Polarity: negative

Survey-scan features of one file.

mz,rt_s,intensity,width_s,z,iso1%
173.876,4,1.5e1,5,-,-
112.984,5,3.0e0,5,-,-
156.895,6,6.1e0,4,-,-
230.876,7,5.1e0,3,-,-
150.919,7,5.1e0,3,-,-
190.934,8,2.1e1,5,-,-
132.873,8,3.5e0,6,-,-
533.755,8,2.0e0,6,-,-
147.894,9,3.0e0,4,-,-
162.899,10,1.3e1,5,-,-
162.893,10,1.3e1,4,-,-
166.916,11,2.0e0,5,-,-
134.990,11,2.0e1,8,-,-
105.937,11,4.1e0,4,-,-
234.919,12,3.0e0,6,-,-
178.852,12,3.0e0,4,-,-
103.917,13,8.1e0,7,-,-
146.940,13,2.0e1,4,-,-
173.872,13,1.3e1,3,-,-
116.930,13,1.1e1,5,-,-
160.894,13,5.1e0,4,-,-
115.922,15,3.0e0,4,-,-
132.865,15,5.1e0,5,-,-
112.988,16,3.0e0,2,-,-
191.939,16,2.0e0,5,-,-
162.984,17,1.4e1,9,-,-
469.794,17,5.1e0,5,-,-
100.928,17,4.1e0,5,-,-
164.898,17,4.1e0,5,-,-
615.703,20,4.1e0,3,-,-
116.934,20,2.1e1,6,-,-
181.908,21,3.0e0,4,-,-
150.916,21,8.1e0,3,-,-
125.873,22,3.0e0,4,-,-
206.977,23,2.1e1,15,-,-
103.926,23,7.8e0,3,-,-
178.981,24,1.2e1,6,-,-
128.931,24,3.0e0,4,-,-
173.881,25,1.1e1,4,-,-
115.921,25,5.1e0,4,-,-
162.988,25,1.6e1,5,-,-
132.870,25,4.1e0,6,-,-
129.883,25,3.0e0,5,-,-
183.018,26,1.5e1,4,-,-
174.891,26,4.1e0,3,-,-
237.866,26,2.0e0,5,-,-
191.944,27,3.0e0,4,-,-
178.851,27,3.0e0,4,-,-
145.934,28,9.1e0,6,-,-
172.865,29,5.1e0,4,-,-
195.907,29,4.1e0,3,-,-
134.868,30,5.5e0,5,-,-
210.952,31,3.0e0,4,-,-
159.895,32,4.2e0,5,-,-
162.985,32,1.7e1,5,-,-
160.899,32,6.1e0,5,-,-
112.981,32,3.0e0,4,-,-
183.015,33,1.3e1,8,-,-
117.931,33,6.1e0,4,-,-
162.892,33,1.0e1,4,-,-
190.929,34,1.6e1,11,-,-
307.858,36,4.1e0,6,-,-
202.932,36,4.1e0,2,-,-
101.939,36,3.0e0,3,-,-
139.011,37,2.0e0,5,-,-
138.010,37,2.0e0,4,-,-
146.942,37,1.9e1,13,-,-
218.867,37,6.2e0,6,-,-
206.976,39,2.2e1,6,-,-
533.723,39,3.0e0,4,-,-
115.920,39,2.0e0,5,-,-
103.923,40,1.2e1,9,-,-
178.981,40,1.1e1,7,-,-
138.907,40,2.0e0,4,-,-
102.951,40,2.2e1,6,-,-
134.987,40,1.3e1,4,-,-
104.987,43,8.1e0,2,-,-
662.837,43,3.1e1,3,-,-
429.914,43,1.8e1,3,-,-
118.967,43,1.6e1,4,-,-
546.850,43,1.3e1,2,-,-
843.867,44,3.1e1,4,-,-
428.920,44,3.0e1,4,-,-
102.989,44,3.0e1,3,-,-
749.851,44,2.3e1,3,-,-
771.817,44,2.1e1,3,-,-
517.144,52,3.6e1,3,-,-
124.987,53,2.2e1,3,-,-
740.936,54,2.2e1,3,-,-
164.940,56,2.3e1,3,-,-
763.203,57,3.8e1,4,-,-
437.078,57,3.2e1,6,-,-
694.124,58,3.7e1,5,-,-
310.957,58,3.3e1,4,-,-
957.104,58,3.7e1,4,-,-
224.808,58,3.3e1,5,-,-
362.719,59,3.8e1,4,-,-
604.048,59,2.8e1,6,-,-
370.825,60,2.1e1,3,-,-
726.915,60,1.8e1,3,-,-
107.995,60,1.8e1,3,-,-
504.752,60,3.2e1,6,-,-
384.796,60,2.1e1,3,-,-
248.860,61,2.3e1,3,-,-
715.942,61,1.4e1,3,-,-
993.041,61,1.3e1,4,-,-
750.868,61,1.3e1,4,-,-
145.013,62,1.6e1,5,-,-
117.017,62,1.1e1,5,-,-
286.815,62,2.2e1,4,-,-
326.917,62,1.3e1,6,-,-
587.023,62,1.3e1,3,-,-
183.020,62,1.2e1,5,-,-
103.921,62,8.1e0,3,-,-
252.844,62,6.1e0,5,-,-
851.867,63,8.1e0,4,-,-
513.003,63,8.1e0,4,-,-
384.790,63,2.9e1,4,-,-
686.965,63,1.1e1,4,-,-
617.964,64,3.1e1,6,1,46
194.934,64,1.9e1,3,-,-
112.989,64,1.6e1,6,-,-
132.869,64,1.5e1,7,-,-
186.868,64,1.3e1,5,-,-
134.869,64,1.2e1,6,-,-
333.053,64,1.0e1,6,-,-
586.053,64,8.2e0,5,-,-
742.087,64,8.1e0,5,-,-
753.900,65,6.1e0,3,-,-
569.035,65,1.5e1,5,-,-
137.013,66,3.8e1,16,-,-
604.062,66,1.5e1,3,-,-
111.005,66,7.5e0,5,-,-
129.019,66,1.5e1,8,-,-
168.893,66,1.2e1,5,-,-
492.997,67,1.6e1,3,-,-
134.016,67,9.1e0,4,-,-
152.902,67,2.4e1,5,-,-
606.092,69,1.6e1,5,-,-
566.161,69,1.1e1,4,-,-
116.930,70,1.4e1,7,-,-
111.010,70,1.1e1,10,-,-
194.947,70,8.6e0,4,-,-
323.902,71,2.1e1,5,-,-
176.032,71,1.2e1,4,-,-
397.964,71,5.1e0,5,-,-
307.083,71,3.5e1,6,-,-
442.001,71,2.2e1,3,-,-
308.080,71,1.6e1,3,-,-
617.948,71,1.0e1,5,-,-
247.850,72,1.4e1,4,-,-
160.012,72,1.3e1,5,-,-
566.060,73,2.6e1,7,-,-
210.093,73,2.1e1,4,-,-
143.049,73,2.6e1,13,-,-
417.961,74,2.4e1,4,-,-
338.070,74,2.2e1,6,-,-
325.909,74,1.8e1,7,-,-
176.029,74,1.5e1,4,-,-
495.942,74,3.2e1,6,-,-
703.064,74,2.9e1,3,-,-
592.889,74,1.2e1,6,-,-
129.022,74,8.8e0,4,-,-
177.035,74,8.1e0,4,-,-
442.016,75,2.5e1,4,-,-
308.078,75,1.9e1,3,-,-
116.932,75,1.3e1,5,-,-
593.932,75,1.3e1,5,-,-
473.165,76,1.5e1,4,-,-
261.074,76,1.2e1,4,-,-
853.986,76,9.1e0,3,-,-
227.021,76,8.1e0,3,-,-
162.893,77,8.1e0,7,-,-
156.897,77,7.1e0,6,-,-
103.923,77,6.1e0,6,-,-
530.005,78,8.1e0,4,-,-
315.014,78,6.1e0,7,-,-
495.929,78,2.5e1,4,-,-
644.166,78,1.3e1,4,-,-
132.868,78,7.8e0,4,-,-
494.951,79,1.2e1,4,-,-
101.024,79,8.8e0,3,-,-
781.235,79,3.2e1,3,-,-
127.051,79,9.1e0,2,-,-
607.105,79,9.1e0,3,-,-
554.954,79,6.3e0,5,-,-
477.973,80,1.6e1,5,-,-
665.106,81,2.2e1,4,-,-
486.027,81,1.9e1,3,-,-
438.992,81,1.4e1,3,-,-
354.056,81,8.1e0,3,-,-
428.958,81,3.4e1,11,-,-
834.989,81,1.3e1,3,-,-
230.848,81,1.0e1,5,-,-
1152.026,82,3.6e1,7,-,-
345.919,82,3.1e1,8,-,-
620.037,82,1.4e1,5,-,-
762.141,82,1.2e1,3,-,-
116.926,82,1.1e1,5,-,-
184.866,82,9.1e0,5,-,-
